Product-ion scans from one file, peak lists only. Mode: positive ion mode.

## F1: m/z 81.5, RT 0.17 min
61.0 999
81.5 251
70.0 240
72.8 169
58.6 156
67.4 148
58.3 145
71.0 130
79.2 124
53.4 118

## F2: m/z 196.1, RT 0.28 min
189.1 999
80.5 794
169.9 398
86.1 222
80.5 193
136.8 183
155.0 171
86.1 156
165.5 137
193.7 115

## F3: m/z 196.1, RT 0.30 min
189.1 999
80.5 708
189.1 443
169.9 398
86.1 152
189.2 150
189.1 140
155.0 139
86.1 139
165.5 121

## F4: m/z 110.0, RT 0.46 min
89.5 999
83.0 367
98.5 141
69.0 124
80.5 100
78.0 84
86.1 50
86.1 42
80.5 38
86.1 35

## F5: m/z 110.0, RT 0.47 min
89.5 999
83.0 371
69.0 136
98.5 136
78.0 84
80.5 71
86.1 47
86.1 41
89.5 32

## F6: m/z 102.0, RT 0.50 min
61.0 999
80.5 494
81.5 386
70.0 132
86.1 125
86.1 91
86.1 51
90.5 51
75.7 48
64.9 44

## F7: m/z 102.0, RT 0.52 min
61.0 999
81.5 409
80.5 195
86.1 158
86.1 152
70.0 142
86.1 85
81.0 56
86.1 50
53.8 44

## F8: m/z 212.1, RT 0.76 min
212.1 999
189.1 699
80.5 400
169.9 291
165.5 189
201.4 135
197.1 131
189.1 122
195.1 119
119.1 104

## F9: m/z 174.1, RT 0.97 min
76.0 999
80.5 435
156.1 257
169.9 153
174.1 128
86.1 118
86.1 112
165.5 104
58.6 102
86.1 91

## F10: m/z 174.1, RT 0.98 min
76.0 999
80.5 699
156.1 258
80.5 245
136.7 156
115.1 140
86.1 117
135.1 96
86.1 87
128.1 86

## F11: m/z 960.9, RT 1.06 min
322.1 999
661.9 494
337.7 383
960.8 375
316.9 270
397.1 223
397.1 208
643.2 197
316.8 194
304.0 172

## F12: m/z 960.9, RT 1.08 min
322.1 999
459.6 496
960.9 213
337.7 179
316.8 146
322.2 145
661.9 142
322.1 138
961.1 136
397.1 106

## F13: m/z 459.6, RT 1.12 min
189.1 999
322.1 996
459.6 689
201.4 492
322.1 268
316.8 258
337.7 195
189.1 191
189.2 180
215.6 176

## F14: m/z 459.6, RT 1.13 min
322.1 999
189.1 903
201.4 636
397.1 456
459.6 415
169.9 410
337.7 325
316.8 299
316.8 236
201.4 233

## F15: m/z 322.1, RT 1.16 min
322.1 999
189.1 903
201.4 525
80.5 490
316.8 313
169.9 208
165.5 174
189.2 171
201.4 159
86.1 159

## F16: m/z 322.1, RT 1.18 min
322.1 999
189.1 839
201.4 409
193.7 386
80.5 336
316.8 299
316.8 206
304.0 204
86.1 188
80.5 177

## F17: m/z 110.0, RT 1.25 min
89.5 999
83.0 379
98.5 147
69.0 135
80.5 108
78.0 72

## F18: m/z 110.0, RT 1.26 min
89.5 999
83.0 378
98.5 139
69.0 116
78.0 89
80.5 75
80.5 71
80.5 66
86.1 57
86.1 46

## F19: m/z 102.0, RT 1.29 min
61.0 999
81.5 383
70.0 159
80.5 122
86.1 99
80.5 97
86.1 72
89.5 54
86.1 54
90.5 41

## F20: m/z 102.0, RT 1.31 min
61.0 999
81.5 448
80.5 271
70.0 162
86.1 106
86.1 89
80.5 85
53.8 71
80.5 60
84.4 58

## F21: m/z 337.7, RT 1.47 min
189.1 999
322.1 889
80.5 453
337.7 420
169.9 325
86.1 325
193.7 275
201.4 262
86.1 221
86.1 204

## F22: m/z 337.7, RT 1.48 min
322.1 999
189.1 666
337.7 377
201.4 358
193.7 270
169.9 213
316.8 188
193.8 170
86.1 169
86.1 168

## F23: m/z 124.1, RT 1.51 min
124.1 999
80.5 871
80.5 196
86.1 162
102.4 130
63.6 124
86.1 121
86.1 109
86.1 103
89.5 90

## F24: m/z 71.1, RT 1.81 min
51.5 999
58.6 923
67.3 854
58.3 733
56.9 711
60.1 647
62.3 574
64.8 564
59.3 508
57.3 452

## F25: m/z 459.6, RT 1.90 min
189.1 999
322.1 796
169.9 645
316.8 542
201.4 482
459.6 308
397.1 248
189.1 241
322.2 233
201.3 216

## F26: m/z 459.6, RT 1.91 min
189.1 999
322.1 749
337.7 459
201.4 399
397.1 386
165.5 276
193.7 214
189.1 195
459.6 175
169.9 169

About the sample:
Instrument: LTQ Orbitrap Discovery (Thermo Scientific)
Run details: run type: standard; material: standard: Hexanoyl_glycine
Dataset: MetaboLights MTBLS20 - GNPS Annotation of the human adult urinary metabolome and metabolite identification using ultra high performance liquid chromatography coupled to a LTQ-Orbitrap mass spectrometer
Repository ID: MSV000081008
